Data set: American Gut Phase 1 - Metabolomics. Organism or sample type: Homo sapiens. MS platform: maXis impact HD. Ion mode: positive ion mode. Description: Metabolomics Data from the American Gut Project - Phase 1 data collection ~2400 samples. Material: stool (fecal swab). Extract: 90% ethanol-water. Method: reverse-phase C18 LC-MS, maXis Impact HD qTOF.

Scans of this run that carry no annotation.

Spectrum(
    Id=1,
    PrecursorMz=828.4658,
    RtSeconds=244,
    msms=[(133.0854, 5), (207.1421, 5), (215.1282, 8), (216.1310, 6), (626.3629, 4), (639.3578, 4), (804.0364, 4), (824.5222, 12), (826.2385, 4), (828.4694, 100)]
)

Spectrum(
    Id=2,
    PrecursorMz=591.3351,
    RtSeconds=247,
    msms=[(89.0584, 20), (102.0660, 9), (124.0803, 6), (133.0852, 15), (144.0792, 5), (155.0985, 5), (177.1096, 21), (199.1308, 7), (221.1404, 9), (591.3341, 100)]
)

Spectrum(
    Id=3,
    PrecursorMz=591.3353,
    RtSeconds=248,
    msms=[(89.0585, 20), (102.0671, 9), (117.0905, 5), (124.0805, 8), (133.0860, 24), (155.1002, 10), (177.1120, 16), (199.1319, 7), (221.1411, 9), (591.3354, 100)]
)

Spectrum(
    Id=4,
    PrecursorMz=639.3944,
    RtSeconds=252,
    msms=[(89.0589, 21), (133.0850, 18), (199.1313, 100), (200.1363, 5), (201.1382, 9), (243.1586, 9), (254.1485, 9), (277.0970, 6), (636.3682, 44), (637.3846, 9)]
)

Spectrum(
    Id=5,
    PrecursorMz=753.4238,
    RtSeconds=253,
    msms=[(227.2031, 4), (265.1776, 4), (399.1768, 5), (605.7059, 4), (613.3638, 4), (671.9177, 4), (680.3870, 4), (715.4242, 4), (750.4560, 5), (753.4233, 100)]
)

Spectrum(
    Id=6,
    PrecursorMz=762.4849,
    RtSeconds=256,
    msms=[(199.1334, 83), (215.1279, 16), (309.1663, 13), (391.1926, 13), (407.1845, 12), (434.0431, 13), (528.5090, 13), (727.4360, 14), (760.3666, 12), (762.4809, 100)]
)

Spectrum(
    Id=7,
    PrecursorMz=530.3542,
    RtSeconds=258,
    msms=[(89.0580, 13), (133.0849, 15), (143.1066, 100), (144.0704, 4), (244.1603, 3), (275.1855, 3), (513.3290, 26), (514.3303, 3), (514.3468, 4), (530.3564, 51)]
)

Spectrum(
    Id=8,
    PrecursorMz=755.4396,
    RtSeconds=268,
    msms=[(133.0833, 6), (145.0999, 7), (385.0858, 6), (708.0573, 5), (751.4852, 8), (752.4192, 5), (753.3138, 5), (753.4059, 10), (753.4980, 6), (755.4319, 100)]
)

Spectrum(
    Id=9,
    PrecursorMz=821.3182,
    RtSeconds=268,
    msms=[(177.1080, 9), (193.0484, 13), (263.0742, 8), (415.8150, 7), (604.3502, 7), (614.3267, 6), (659.2245, 6), (703.4417, 7), (740.0768, 12), (821.3203, 100)]
)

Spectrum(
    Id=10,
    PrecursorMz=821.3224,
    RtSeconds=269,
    msms=[(193.0473, 10), (237.0799, 9), (341.0725, 8), (385.0927, 7), (490.9760, 8), (727.3414, 7), (778.7649, 7), (817.4199, 7), (819.4327, 12), (821.3253, 100)]
)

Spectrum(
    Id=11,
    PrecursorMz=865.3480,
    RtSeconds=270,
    msms=[(202.1303, 7), (237.0770, 9), (363.1853, 6), (431.2582, 6), (469.2231, 6), (607.5338, 7), (826.3692, 6), (862.3760, 10), (863.4428, 11), (865.3423, 100)]
)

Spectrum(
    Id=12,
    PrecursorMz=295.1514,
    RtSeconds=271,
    msms=[(118.0755, 5), (119.0863, 5), (123.1116, 5), (133.1025, 5), (135.1197, 4), (153.1264, 4), (177.1237, 9), (193.0134, 9), (235.1258, 26), (295.1483, 100)]
)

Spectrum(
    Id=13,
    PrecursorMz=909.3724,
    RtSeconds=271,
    msms=[(237.0849, 9), (385.0846, 10), (429.1179, 8), (573.8194, 7), (693.8778, 8), (723.8218, 9), (724.6732, 7), (834.4807, 7), (905.4282, 9), (909.3698, 100)]
)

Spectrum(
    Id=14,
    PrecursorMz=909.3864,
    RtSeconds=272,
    msms=[(119.0807, 11), (194.1269, 11), (303.1283, 12), (385.0943, 13), (387.1609, 11), (507.5502, 10), (655.1251, 11), (865.9515, 14), (907.4459, 14), (909.3851, 100)]
)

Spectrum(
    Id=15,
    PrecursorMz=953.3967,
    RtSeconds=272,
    msms=[(133.0853, 14), (161.1158, 9), (187.1470, 20), (365.1390, 8), (430.1201, 14), (525.1933, 10), (553.3250, 10), (771.2791, 9), (891.4038, 9), (953.3996, 100)]
)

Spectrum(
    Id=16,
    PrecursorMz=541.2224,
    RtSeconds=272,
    msms=[(89.0585, 14), (106.1406, 9), (183.1384, 12), (198.1264, 11), (301.1425, 15), (421.1774, 11), (503.2949, 11), (521.2940, 14), (539.2043, 13), (541.2265, 100)]
)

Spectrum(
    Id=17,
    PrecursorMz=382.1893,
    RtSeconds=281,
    msms=[(121.0981, 26), (161.1332, 47), (183.1011, 19), (261.1486, 27), (262.1525, 26), (263.1636, 28), (321.1637, 54), (323.1580, 22), (339.1217, 19), (382.1901, 100)]
)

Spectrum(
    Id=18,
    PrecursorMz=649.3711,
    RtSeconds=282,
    msms=[(133.0849, 17), (145.0121, 12), (155.0973, 18), (161.0760, 11), (237.1406, 13), (300.1692, 12), (314.1115, 11), (510.2645, 12), (550.9880, 11), (649.3793, 100)]
)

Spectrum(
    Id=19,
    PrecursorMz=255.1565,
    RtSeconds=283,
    msms=[(95.0894, 9), (101.0555, 11), (121.1009, 9), (123.0818, 8), (135.1160, 12), (143.9964, 9), (158.9966, 7), (195.1167, 10), (217.0241, 8), (255.1581, 100)]
)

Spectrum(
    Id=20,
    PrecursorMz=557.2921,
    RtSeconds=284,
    msms=[(163.1477, 4), (201.1074, 4), (216.0727, 5), (225.1895, 8), (337.9614, 5), (361.1967, 8), (518.9427, 4), (555.2323, 4), (555.2748, 4), (557.2923, 100)]
)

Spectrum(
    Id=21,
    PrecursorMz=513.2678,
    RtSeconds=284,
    msms=[(87.0422, 6), (171.1166, 7), (232.1347, 8), (241.1800, 7), (251.0839, 7), (274.2126, 8), (285.1167, 6), (375.2752, 7), (511.2739, 6), (513.2693, 100)]
)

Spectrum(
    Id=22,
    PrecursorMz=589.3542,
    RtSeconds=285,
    msms=[(123.1178, 11), (133.0877, 15), (174.1422, 13), (215.1383, 11), (225.1845, 18), (395.7427, 13), (409.1939, 12), (527.2450, 13), (556.7368, 13), (589.3527, 100)]
)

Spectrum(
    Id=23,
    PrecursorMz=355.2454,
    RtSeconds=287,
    msms=[(129.0717, 5), (189.0137, 5), (205.0940, 5), (263.1113, 7), (293.1154, 5), (306.0266, 6), (313.0773, 5), (339.2351, 5), (342.0373, 6), (355.2481, 100)]
)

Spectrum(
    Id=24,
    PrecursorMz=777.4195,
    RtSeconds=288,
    msms=[(87.0451, 16), (89.0588, 11), (125.1036, 9), (157.0883, 10), (311.9304, 9), (597.2448, 12), (607.2856, 12), (729.5499, 9), (775.4299, 10), (777.4270, 100)]
)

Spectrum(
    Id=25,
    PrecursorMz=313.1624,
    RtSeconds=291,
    msms=[(103.0362, 11), (128.0576, 10), (195.0282, 17), (196.0861, 11), (209.1126, 10), (237.1120, 10), (255.1186, 16), (267.2278, 8), (311.1690, 9), (313.1597, 100)]
)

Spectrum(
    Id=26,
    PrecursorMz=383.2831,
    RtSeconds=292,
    msms=[(89.0572, 2), (171.1370, 100), (172.1403, 11), (173.1420, 1), (365.2523, 12), (381.1942, 3)]
)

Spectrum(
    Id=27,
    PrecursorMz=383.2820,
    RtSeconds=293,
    msms=[(103.1265, 2), (143.0314, 2), (171.1374, 100), (172.1387, 12), (177.1111, 1), (225.0071, 2), (305.0317, 1), (321.1696, 1), (365.2515, 18), (366.2481, 1)]
)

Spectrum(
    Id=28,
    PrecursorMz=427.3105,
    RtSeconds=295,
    msms=[(89.0588, 4), (133.0838, 1), (171.1373, 100), (172.1417, 11), (177.1140, 1), (225.0057, 2), (409.2828, 8), (410.2800, 3), (411.2751, 1), (427.3110, 2)]
)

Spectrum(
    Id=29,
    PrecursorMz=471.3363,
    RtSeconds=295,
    msms=[(89.0586, 3), (133.0850, 4), (171.1375, 100), (172.1402, 13), (177.1090, 2), (453.3048, 16), (454.3089, 5), (471.3355, 4)]
)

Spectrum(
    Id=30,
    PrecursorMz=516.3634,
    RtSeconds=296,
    msms=[(89.0587, 3), (133.0852, 4), (171.1373, 100), (172.1408, 11), (177.1112, 2), (375.1987, 1), (497.3321, 17), (498.3344, 5), (514.3585, 21), (516.3638, 1)]
)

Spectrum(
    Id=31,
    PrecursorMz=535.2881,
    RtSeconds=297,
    msms=[(89.0615, 5), (131.0704, 3), (171.1305, 5), (214.9886, 3), (225.0035, 3), (290.1553, 4), (439.2689, 3), (489.2744, 4), (533.2928, 61), (535.2875, 100)]
)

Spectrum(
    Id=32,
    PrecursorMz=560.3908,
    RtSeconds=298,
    msms=[(89.0585, 5), (133.0851, 5), (171.1371, 100), (172.1407, 10), (177.1108, 2), (419.2256, 2), (541.3576, 17), (542.3620, 4), (558.3848, 36), (560.3870, 2)]
)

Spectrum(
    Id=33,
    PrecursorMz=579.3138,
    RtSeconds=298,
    msms=[(155.1024, 2), (171.1378, 5), (189.0431, 2), (290.1950, 2), (319.1370, 2), (483.2918, 3), (576.3486, 2), (577.2762, 3), (577.3200, 28), (579.3146, 100)]
)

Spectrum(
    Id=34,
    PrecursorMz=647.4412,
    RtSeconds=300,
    msms=[(89.0583, 7), (133.0850, 6), (171.1372, 100), (172.1404, 12), (173.1430, 1), (177.1105, 3), (507.2764, 3), (629.4097, 11), (630.4142, 4), (647.4409, 17)]
)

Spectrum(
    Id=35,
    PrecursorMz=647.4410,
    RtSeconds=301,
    msms=[(89.0581, 5), (133.0843, 7), (171.1371, 100), (172.1408, 11), (177.1115, 3), (303.2167, 1), (507.2776, 3), (629.4081, 11), (630.4134, 4), (647.4397, 18)]
)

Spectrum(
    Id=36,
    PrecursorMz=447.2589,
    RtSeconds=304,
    msms=[(89.0582, 14), (127.1092, 5), (133.0851, 16), (147.1134, 6), (171.1368, 100), (172.1401, 15), (177.1103, 11), (444.7516, 5), (445.2507, 10), (447.2565, 96)]
)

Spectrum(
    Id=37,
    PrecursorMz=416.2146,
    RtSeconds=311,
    msms=[(91.0539, 4), (117.0689, 3), (119.0846, 100), (120.0876, 14), (121.0880, 3), (133.0632, 2), (135.0788, 15), (147.0643, 2), (281.1391, 7), (416.2178, 5)]
)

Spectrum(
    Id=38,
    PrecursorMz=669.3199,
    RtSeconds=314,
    msms=[(133.0837, 14), (177.1116, 11), (269.0397, 10), (337.2336, 9), (357.1461, 100), (358.1484, 15), (359.1348, 10), (571.3492, 20), (589.3635, 9), (669.3134, 17)]
)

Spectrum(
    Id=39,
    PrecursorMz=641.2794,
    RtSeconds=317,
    msms=[(131.0829, 8), (199.1494, 20), (259.1681, 7), (519.2561, 13), (521.2358, 8), (579.2839, 12), (581.2562, 22), (639.2277, 6), (639.2975, 59), (641.2822, 100)]
)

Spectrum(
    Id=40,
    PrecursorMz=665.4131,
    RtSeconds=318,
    msms=[(89.0588, 10), (227.2042, 9), (335.1653, 35), (336.1729, 17), (357.1447, 100), (387.7031, 9), (661.3724, 13), (662.4070, 11), (663.4247, 21), (665.4065, 77)]
)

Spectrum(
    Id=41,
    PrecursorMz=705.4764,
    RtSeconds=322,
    msms=[(87.0412, 7), (133.0816, 10), (163.1471, 10), (215.1722, 8), (339.2682, 15), (357.2803, 100), (358.2781, 31), (375.2911, 16), (701.3558, 7), (703.4168, 12)]
)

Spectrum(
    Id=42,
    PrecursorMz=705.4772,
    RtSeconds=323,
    msms=[(225.1654, 5), (243.2114, 5), (339.2697, 12), (357.2780, 100), (358.2810, 24), (371.1637, 5), (373.2744, 10), (375.2893, 11), (376.2898, 5), (703.3391, 5)]
)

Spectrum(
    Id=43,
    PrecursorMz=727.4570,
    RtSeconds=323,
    msms=[(149.0611, 9), (269.2148, 8), (413.2610, 8), (415.2307, 8), (415.2814, 100), (416.2871, 24), (669.3001, 13), (703.2982, 10), (723.4117, 12), (725.3394, 13)]
)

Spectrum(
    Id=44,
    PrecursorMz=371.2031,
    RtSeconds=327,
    msms=[(87.0442, 2), (121.0984, 2), (203.1736, 3), (283.1979, 3), (328.2027, 6), (333.3682, 3), (346.2227, 5), (352.3245, 4), (369.2406, 2), (371.2060, 100)]
)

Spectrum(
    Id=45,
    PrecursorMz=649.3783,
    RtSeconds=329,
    msms=[(107.0826, 9), (142.0605, 9), (183.1193, 12), (265.1541, 12), (327.2071, 10), (335.1707, 19), (354.2220, 10), (571.3093, 11), (645.4260, 10), (649.3810, 100)]
)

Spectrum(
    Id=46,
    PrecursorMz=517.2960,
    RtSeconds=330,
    msms=[(173.0863, 9), (227.1958, 9), (287.2130, 9), (353.2338, 11), (371.1246, 9), (379.2489, 9), (397.2620, 12), (491.1884, 9), (514.3521, 9), (517.2938, 100)]
)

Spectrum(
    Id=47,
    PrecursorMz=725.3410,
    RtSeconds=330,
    msms=[(145.1024, 12), (269.2108, 12), (280.1679, 16), (425.2245, 21), (605.2835, 18), (606.2916, 17), (665.3177, 22), (667.3056, 20), (723.4350, 19), (725.3384, 100)]
)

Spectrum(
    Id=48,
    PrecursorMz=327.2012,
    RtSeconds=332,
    msms=[(121.0571, 46), (121.1013, 64), (133.0999, 82), (135.0258, 48), (159.0128, 51), (174.9910, 51), (185.0231, 46), (189.1589, 100), (209.0672, 44), (283.1557, 46)]
)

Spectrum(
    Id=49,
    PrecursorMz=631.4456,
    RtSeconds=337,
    msms=[(89.0594, 5), (133.0856, 6), (177.1090, 2), (199.1687, 100), (200.1715, 15), (331.2474, 1), (463.2495, 2), (613.4146, 11), (614.4185, 4), (631.4457, 14)]
)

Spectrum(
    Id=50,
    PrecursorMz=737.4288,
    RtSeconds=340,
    msms=[(199.1695, 6), (200.1720, 4), (227.2013, 3), (371.1606, 4), (665.3940, 4), (679.4205, 5), (734.4911, 3), (735.3983, 3), (735.4882, 25), (737.4338, 100)]
)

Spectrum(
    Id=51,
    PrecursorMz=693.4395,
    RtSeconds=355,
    msms=[(89.0585, 6), (213.1652, 7), (515.3051, 5), (577.2939, 8), (637.3143, 7), (689.4457, 6), (690.3812, 6), (690.4482, 16), (691.4546, 11), (693.4374, 100)]
)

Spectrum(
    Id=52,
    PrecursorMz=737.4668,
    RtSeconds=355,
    msms=[(133.0837, 13), (213.1822, 7), (214.1890, 8), (232.1276, 9), (294.1880, 7), (621.3693, 7), (733.4733, 17), (734.4749, 37), (735.4854, 42), (737.4630, 100)]
)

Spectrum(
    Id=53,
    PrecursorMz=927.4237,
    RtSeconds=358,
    msms=[(171.1111, 10), (181.1041, 13), (687.3274, 14), (745.3753, 10), (807.3923, 12), (867.3957, 15), (923.5690, 10), (924.6135, 11), (925.4438, 69), (927.4279, 100)]
)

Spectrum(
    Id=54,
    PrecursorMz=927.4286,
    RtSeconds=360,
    msms=[(365.2488, 17), (745.3870, 16), (807.3770, 16), (825.5560, 16), (866.4285, 31), (867.4061, 26), (868.4232, 21), (923.5596, 28), (924.5490, 17), (925.4350, 100)]
)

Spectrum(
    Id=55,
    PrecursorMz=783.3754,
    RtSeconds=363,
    msms=[(89.0578, 13), (187.1504, 9), (483.2778, 10), (543.2891, 13), (661.3670, 13), (721.3732, 13), (723.3586, 27), (725.3755, 11), (781.4004, 62), (783.3821, 100)]
)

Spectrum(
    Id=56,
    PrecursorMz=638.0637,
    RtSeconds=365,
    msms=[(89.0576, 67), (102.0667, 25), (133.0852, 100), (166.0888, 34), (177.1115, 82), (232.1287, 23), (291.2319, 28), (635.4038, 27), (636.4111, 46), (638.0613, 41)]
)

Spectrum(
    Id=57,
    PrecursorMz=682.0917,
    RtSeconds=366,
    msms=[(89.0607, 100), (133.0852, 84), (144.0770, 29), (177.1115, 32), (247.2137, 28), (254.1437, 27), (679.4365, 28), (680.0901, 34), (680.4305, 62), (682.0823, 98)]
)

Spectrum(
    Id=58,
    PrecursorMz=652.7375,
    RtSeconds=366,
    msms=[(89.0583, 100), (133.0855, 83), (144.0790, 33), (166.0881, 27), (177.1121, 46), (247.2058, 26), (451.2263, 24), (495.2564, 29), (650.7479, 31), (652.7325, 81)]
)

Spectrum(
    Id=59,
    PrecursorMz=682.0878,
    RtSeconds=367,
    msms=[(89.0588, 92), (121.0633, 34), (133.0846, 84), (177.1109, 58), (221.1367, 36), (291.2298, 26), (407.2054, 26), (680.1002, 39), (680.4307, 72), (682.0845, 100)]
)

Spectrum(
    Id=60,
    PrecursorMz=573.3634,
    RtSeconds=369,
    msms=[(85.0998, 21), (89.0582, 86), (121.0634, 21), (124.0798, 20), (133.0850, 100), (155.0984, 29), (165.0891, 20), (177.1110, 55), (199.1251, 18), (221.1390, 32)]
)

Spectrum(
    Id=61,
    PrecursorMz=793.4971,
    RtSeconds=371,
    msms=[(89.0583, 21), (133.0848, 37), (177.1118, 16), (227.1998, 100), (228.2042, 18), (247.2054, 11), (291.2310, 10), (790.5521, 36), (790.9971, 44), (791.5018, 46)]
)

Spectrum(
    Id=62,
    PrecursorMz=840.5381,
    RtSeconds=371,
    msms=[(133.0847, 1), (227.2000, 4), (228.2042, 3), (639.3557, 3), (836.5837, 2), (837.5040, 5), (838.0053, 5), (838.5099, 3), (840.5391, 100)]
)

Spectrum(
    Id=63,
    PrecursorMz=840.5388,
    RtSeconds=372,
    msms=[(227.2009, 3), (228.2020, 3), (229.2068, 1), (639.3527, 3), (836.5870, 3), (837.5073, 2), (838.0137, 3), (840.5387, 100)]
)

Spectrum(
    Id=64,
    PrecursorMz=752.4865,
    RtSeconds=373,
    msms=[(133.0855, 2), (227.2007, 2), (228.2040, 2), (551.3029, 3), (749.4523, 2), (752.4861, 100)]
)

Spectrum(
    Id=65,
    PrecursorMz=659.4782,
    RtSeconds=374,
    msms=[(89.0588, 6), (133.0850, 7), (177.1116, 4), (221.1387, 2), (227.2001, 100), (228.2035, 16), (463.2519, 2), (641.4486, 13), (642.4509, 5), (659.4786, 21)]
)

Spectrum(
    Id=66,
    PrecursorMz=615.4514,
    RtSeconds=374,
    msms=[(89.0588, 7), (133.0847, 6), (177.1114, 3), (227.2001, 100), (228.2035, 16), (229.2055, 2), (419.2252, 2), (597.4211, 12), (598.4252, 4), (615.4510, 12)]
)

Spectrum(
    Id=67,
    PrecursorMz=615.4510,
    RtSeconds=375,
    msms=[(89.0591, 5), (133.0848, 5), (177.1112, 3), (227.2001, 100), (228.2036, 17), (229.2067, 2), (419.2260, 2), (597.4213, 15), (598.4240, 5), (615.4510, 17)]
)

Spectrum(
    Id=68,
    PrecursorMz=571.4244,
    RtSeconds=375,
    msms=[(89.0586, 5), (133.0852, 4), (177.1111, 2), (227.2000, 100), (228.2036, 15), (229.2061, 2), (553.3961, 14), (554.3983, 4), (571.4238, 8)]
)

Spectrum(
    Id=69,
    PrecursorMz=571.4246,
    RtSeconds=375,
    msms=[(89.0589, 4), (133.0847, 5), (177.1120, 2), (227.2000, 100), (228.2032, 16), (229.2059, 1), (553.3946, 20), (554.3972, 6), (555.4020, 1), (571.4245, 12)]
)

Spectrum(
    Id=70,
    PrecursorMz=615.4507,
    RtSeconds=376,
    msms=[(89.0587, 4), (133.0849, 6), (177.1105, 2), (227.2001, 100), (228.2035, 17), (229.2063, 2), (553.3961, 2), (597.4212, 11), (598.4233, 4), (615.4512, 12)]
)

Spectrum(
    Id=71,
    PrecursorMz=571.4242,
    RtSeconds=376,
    msms=[(89.0586, 3), (133.0850, 4), (177.1120, 2), (227.2001, 100), (228.2034, 16), (229.2062, 2), (359.2778, 1), (553.3947, 13), (554.3985, 5), (571.4253, 8)]
)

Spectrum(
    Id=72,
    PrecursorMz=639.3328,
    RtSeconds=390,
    msms=[(89.0576, 7), (133.0856, 8), (399.2463, 11), (459.2750, 9), (519.2952, 8), (577.3380, 7), (579.3134, 33), (580.3226, 8), (637.3613, 25), (639.3389, 100)]
)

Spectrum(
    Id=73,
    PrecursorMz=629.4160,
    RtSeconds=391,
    msms=[(87.0421, 9), (89.0578, 21), (133.0841, 26), (135.0824, 7), (209.1164, 10), (210.1256, 7), (331.2194, 6), (495.2470, 6), (627.3956, 9), (629.4213, 100)]
)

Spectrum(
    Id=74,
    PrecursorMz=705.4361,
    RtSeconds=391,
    msms=[(89.0593, 9), (133.0857, 6), (177.1120, 7), (228.2076, 6), (283.2377, 13), (643.3558, 8), (703.4092, 19), (703.4750, 7), (703.9281, 8), (705.4396, 100)]
)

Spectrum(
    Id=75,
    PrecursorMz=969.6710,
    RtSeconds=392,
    msms=[(131.0872, 6), (141.0648, 6), (667.3531, 6), (727.3646, 6), (787.3952, 9), (847.3983, 7), (853.4899, 6), (907.4144, 7), (967.4598, 25), (969.6670, 100)]
)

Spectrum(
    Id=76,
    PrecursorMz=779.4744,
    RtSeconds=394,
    msms=[(89.0570, 4), (133.0849, 3), (227.2046, 9), (228.2043, 4), (242.2824, 3), (775.4877, 9), (776.4952, 8), (777.3998, 4), (777.4980, 18), (779.4783, 100)]
)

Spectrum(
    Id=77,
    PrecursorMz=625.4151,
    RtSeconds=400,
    msms=[(227.1993, 15), (228.2051, 4), (269.9357, 3), (289.9446, 3), (393.9689, 4), (475.9922, 3), (477.9936, 3), (540.0045, 9), (622.0282, 100), (623.0316, 21)]
)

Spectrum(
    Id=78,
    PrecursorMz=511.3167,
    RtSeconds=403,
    msms=[(89.0591, 10), (133.0834, 12), (155.0982, 4), (177.1120, 10), (221.1375, 3), (227.2006, 34), (228.2004, 7), (255.2311, 81), (256.2341, 14), (511.3166, 100)]
)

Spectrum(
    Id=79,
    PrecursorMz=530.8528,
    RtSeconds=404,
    msms=[(89.0583, 12), (133.0843, 17), (177.1122, 6), (255.2307, 100), (256.2319, 19), (457.2810, 8), (520.3655, 3), (522.3500, 4), (529.2977, 49), (530.8486, 9)]
)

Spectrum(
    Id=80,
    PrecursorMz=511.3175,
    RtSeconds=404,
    msms=[(89.0583, 10), (117.0922, 5), (133.0850, 5), (177.1115, 4), (227.2004, 61), (228.2047, 11), (255.2310, 55), (256.2356, 8), (500.3249, 5), (511.3178, 100)]
)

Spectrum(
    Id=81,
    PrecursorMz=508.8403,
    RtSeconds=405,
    msms=[(89.0573, 13), (133.0852, 7), (188.0977, 3), (227.2003, 95), (228.2042, 15), (255.2307, 100), (256.2356, 18), (500.3310, 7), (507.3012, 11), (508.8336, 6)]
)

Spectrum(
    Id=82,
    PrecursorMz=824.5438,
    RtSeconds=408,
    msms=[(255.2316, 3), (256.2330, 2), (595.3298, 3), (820.5899, 2), (824.5436, 100)]
)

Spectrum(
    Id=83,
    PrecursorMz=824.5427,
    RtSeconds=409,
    msms=[(255.2313, 3), (256.2354, 2), (595.3324, 2), (820.5884, 2), (824.5433, 100)]
)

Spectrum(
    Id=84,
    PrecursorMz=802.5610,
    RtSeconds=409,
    msms=[(89.0588, 7), (133.0850, 8), (177.1110, 4), (221.1338, 1), (255.2315, 100), (256.2345, 16), (257.2389, 2), (299.2603, 1), (387.3086, 3), (802.5619, 7)]
)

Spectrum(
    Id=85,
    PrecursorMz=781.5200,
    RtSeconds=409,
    msms=[(779.5142, 100), (781.5209, 11)]
)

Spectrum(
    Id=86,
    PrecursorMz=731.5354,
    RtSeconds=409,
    msms=[(89.0585, 5), (133.0845, 6), (177.1120, 3), (255.2313, 100), (256.2349, 20), (257.2391, 2), (507.2795, 3), (713.5038, 9), (714.5092, 4), (731.5349, 27)]
)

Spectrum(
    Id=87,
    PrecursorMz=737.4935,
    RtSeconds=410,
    msms=[(507.2766, 1), (735.4872, 100), (737.4935, 11)]
)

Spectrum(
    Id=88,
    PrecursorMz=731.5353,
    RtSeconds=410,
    msms=[(89.0586, 5), (133.0852, 7), (177.1109, 2), (255.2315, 100), (256.2348, 17), (257.2386, 2), (507.2787, 2), (713.5048, 11), (714.5074, 4), (731.5353, 29)]
)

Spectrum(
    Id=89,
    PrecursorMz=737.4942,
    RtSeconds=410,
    msms=[(507.2785, 1), (735.4873, 100), (737.4930, 11)]
)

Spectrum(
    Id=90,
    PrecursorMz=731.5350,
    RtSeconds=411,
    msms=[(89.0587, 6), (133.0846, 5), (177.1110, 3), (255.2314, 100), (256.2352, 21), (257.2391, 2), (507.2791, 3), (713.5072, 7), (714.5089, 3), (731.5369, 20)]
)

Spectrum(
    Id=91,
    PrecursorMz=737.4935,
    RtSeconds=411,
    msms=[(735.4874, 100), (737.4935, 11)]
)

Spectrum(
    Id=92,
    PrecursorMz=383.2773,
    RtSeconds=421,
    msms=[(79.0560, 5), (97.0627, 5), (149.0982, 5), (177.1562, 4), (180.9458, 3), (285.2298, 4), (291.2392, 5), (317.6655, 4), (381.2581, 8), (383.2758, 100)]
)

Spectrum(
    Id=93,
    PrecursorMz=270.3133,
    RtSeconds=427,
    msms=[(81.0709, 8), (91.0567, 7), (95.0828, 9), (100.9868, 9), (133.0663, 8), (149.1280, 5), (165.0672, 6), (210.0036, 8), (243.1604, 4), (270.3139, 100)]
)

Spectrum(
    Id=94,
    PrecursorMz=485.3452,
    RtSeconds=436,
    msms=[(89.0592, 11), (124.0811, 12), (208.0971, 6), (302.2385, 9), (303.2238, 7), (350.1659, 6), (351.2823, 7), (404.2050, 6), (425.2796, 7), (485.3474, 100)]
)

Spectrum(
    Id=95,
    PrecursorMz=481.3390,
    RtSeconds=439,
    msms=[(87.0427, 5), (89.0582, 14), (124.0786, 4), (131.0693, 4), (133.0849, 21), (177.1115, 16), (239.2369, 3), (283.2631, 100), (284.2679, 13), (479.3326, 7)]
)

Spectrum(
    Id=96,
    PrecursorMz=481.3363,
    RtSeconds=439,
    msms=[(87.0441, 3), (89.0589, 23), (123.1168, 3), (133.0845, 23), (155.0991, 3), (177.1104, 11), (221.1350, 3), (283.2619, 100), (284.2655, 18), (285.2734, 3)]
)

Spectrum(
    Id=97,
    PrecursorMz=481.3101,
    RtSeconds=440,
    msms=[(89.0583, 13), (133.0845, 16), (171.1375, 2), (177.1104, 9), (221.1370, 2), (239.2380, 4), (283.2626, 71), (284.2656, 12), (285.2709, 3), (481.3076, 100)]
)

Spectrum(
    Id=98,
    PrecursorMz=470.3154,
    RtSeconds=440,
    msms=[(85.0981, 7), (89.0582, 10), (95.0833, 6), (133.0856, 7), (177.1168, 5), (239.2368, 12), (283.2630, 100), (284.2652, 21), (285.2680, 5), (470.3148, 9)]
)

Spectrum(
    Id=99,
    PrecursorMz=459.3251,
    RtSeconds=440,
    msms=[(87.0428, 4), (89.0579, 18), (95.0855, 3), (133.0840, 24), (177.1129, 11), (221.1401, 3), (239.2364, 4), (283.2620, 100), (284.2656, 18), (457.3536, 4)]
)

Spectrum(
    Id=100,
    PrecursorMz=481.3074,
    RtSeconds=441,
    msms=[(89.0584, 10), (131.0703, 1), (133.0842, 7), (177.1118, 3), (199.1678, 1), (239.2374, 3), (283.2625, 46), (284.2676, 7), (470.3128, 1), (481.3072, 100)]
)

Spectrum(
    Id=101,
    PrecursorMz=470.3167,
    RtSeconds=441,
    msms=[(89.0607, 3), (109.1000, 5), (144.0735, 4), (177.1072, 3), (188.0965, 4), (239.2362, 5), (283.2629, 100), (284.2656, 20), (285.2680, 4), (470.3121, 5)]
)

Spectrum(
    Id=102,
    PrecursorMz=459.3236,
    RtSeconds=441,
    msms=[(89.0588, 29), (133.0842, 24), (155.1002, 4), (177.1113, 13), (199.1258, 3), (221.1365, 8), (243.1577, 3), (283.2631, 100), (284.2653, 24), (457.3537, 4)]
)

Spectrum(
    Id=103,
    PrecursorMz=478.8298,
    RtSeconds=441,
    msms=[(85.0996, 6), (89.0570, 7), (131.0679, 4), (133.0862, 15), (144.0762, 4), (155.0996, 6), (177.1068, 3), (283.2620, 100), (284.2676, 15), (351.2015, 4)]
)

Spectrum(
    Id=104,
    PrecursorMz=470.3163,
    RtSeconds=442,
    msms=[(81.0688, 5), (109.1007, 6), (133.0839, 10), (188.1011, 7), (239.2353, 7), (240.2402, 5), (283.2621, 100), (284.2664, 25), (285.2685, 7), (470.3174, 6)]
)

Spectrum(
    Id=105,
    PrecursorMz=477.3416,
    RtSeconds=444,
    msms=[(95.0838, 7), (98.9804, 10), (175.1387, 7), (221.1210, 6), (239.1824, 11), (255.2318, 100), (256.2321, 9), (283.2628, 18), (393.2393, 7), (475.3527, 7)]
)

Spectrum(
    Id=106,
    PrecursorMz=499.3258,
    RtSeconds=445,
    msms=[(87.0419, 9), (89.0591, 8), (109.0990, 4), (117.0882, 5), (233.1951, 4), (261.2570, 12), (447.2401, 4), (496.5795, 11), (497.3404, 7), (499.3258, 100)]
)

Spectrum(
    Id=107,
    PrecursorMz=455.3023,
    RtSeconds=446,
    msms=[(119.0885, 67), (138.1321, 91), (167.0861, 67), (197.1023, 82), (283.2646, 70), (283.2798, 91), (307.2630, 79), (391.1288, 67), (395.7062, 100), (435.3594, 73)]
)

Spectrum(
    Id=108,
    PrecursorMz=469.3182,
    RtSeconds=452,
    msms=[(95.0868, 4), (111.1194, 4), (122.0527, 4), (166.1248, 5), (283.2585, 11), (313.3049, 4), (373.2765, 4), (466.5315, 7), (467.5356, 4), (469.3132, 100)]
)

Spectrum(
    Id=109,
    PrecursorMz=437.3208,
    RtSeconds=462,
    msms=[(97.0992, 3), (98.9826, 29), (99.1026, 2), (155.0120, 3), (177.1655, 2), (188.1035, 2), (191.1871, 2), (267.1734, 3), (377.2796, 3), (437.3244, 100)]
)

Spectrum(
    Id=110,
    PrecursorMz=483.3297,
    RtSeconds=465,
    msms=[(124.0803, 4), (135.1229, 3), (155.1062, 3), (275.1171, 4), (307.2422, 4), (361.3272, 4), (480.3949, 4), (481.2702, 6), (481.3510, 100), (483.3270, 50)]
)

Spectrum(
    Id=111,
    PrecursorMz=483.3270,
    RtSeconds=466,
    msms=[(87.0434, 4), (89.0596, 5), (117.0851, 5), (229.1551, 6), (257.2241, 4), (313.2803, 8), (441.2565, 5), (481.2547, 5), (481.3485, 100), (483.3297, 88)]
)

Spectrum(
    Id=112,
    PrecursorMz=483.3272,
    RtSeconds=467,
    msms=[(83.0854, 4), (123.1153, 9), (171.1395, 5), (177.1104, 5), (203.1222, 5), (313.2684, 8), (480.5542, 6), (481.3529, 100), (481.4305, 6), (483.3300, 34)]
)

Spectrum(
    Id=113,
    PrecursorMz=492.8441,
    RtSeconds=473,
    msms=[(87.0407, 2), (89.0589, 26), (102.0671, 4), (133.0845, 13), (177.1127, 10), (265.1678, 4), (297.2753, 4), (311.2944, 100), (312.3003, 12), (484.8278, 2)]
)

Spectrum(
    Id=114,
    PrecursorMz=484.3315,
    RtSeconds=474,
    msms=[(89.0588, 9), (109.1005, 5), (166.0892, 4), (173.1508, 5), (188.1017, 6), (221.1370, 4), (247.1999, 4), (267.2643, 6), (311.2930, 100), (312.2975, 33)]
)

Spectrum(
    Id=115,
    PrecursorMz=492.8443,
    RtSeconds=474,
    msms=[(89.0574, 22), (95.0848, 4), (97.1014, 3), (124.0801, 4), (133.0867, 16), (177.1145, 8), (221.1403, 5), (311.2949, 100), (312.2974, 25), (313.3024, 3)]
)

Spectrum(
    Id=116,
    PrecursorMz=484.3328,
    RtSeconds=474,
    msms=[(85.0991, 5), (95.0837, 5), (133.0852, 12), (232.1277, 5), (267.2700, 6), (311.2931, 100), (312.2959, 24), (313.2988, 6), (377.2120, 4), (481.2668, 8)]
)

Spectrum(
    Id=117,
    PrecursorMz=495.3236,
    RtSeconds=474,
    msms=[(87.0414, 3), (89.0588, 17), (133.0841, 17), (175.0923, 2), (177.1107, 6), (221.1419, 5), (311.2943, 66), (312.2980, 15), (313.3004, 3), (495.3251, 100)]
)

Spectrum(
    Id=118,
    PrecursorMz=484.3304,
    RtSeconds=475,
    msms=[(83.0830, 4), (87.0432, 5), (89.0589, 10), (115.1112, 7), (133.0883, 10), (166.0920, 8), (267.2683, 8), (311.2936, 100), (312.2981, 24), (313.3022, 8)]
)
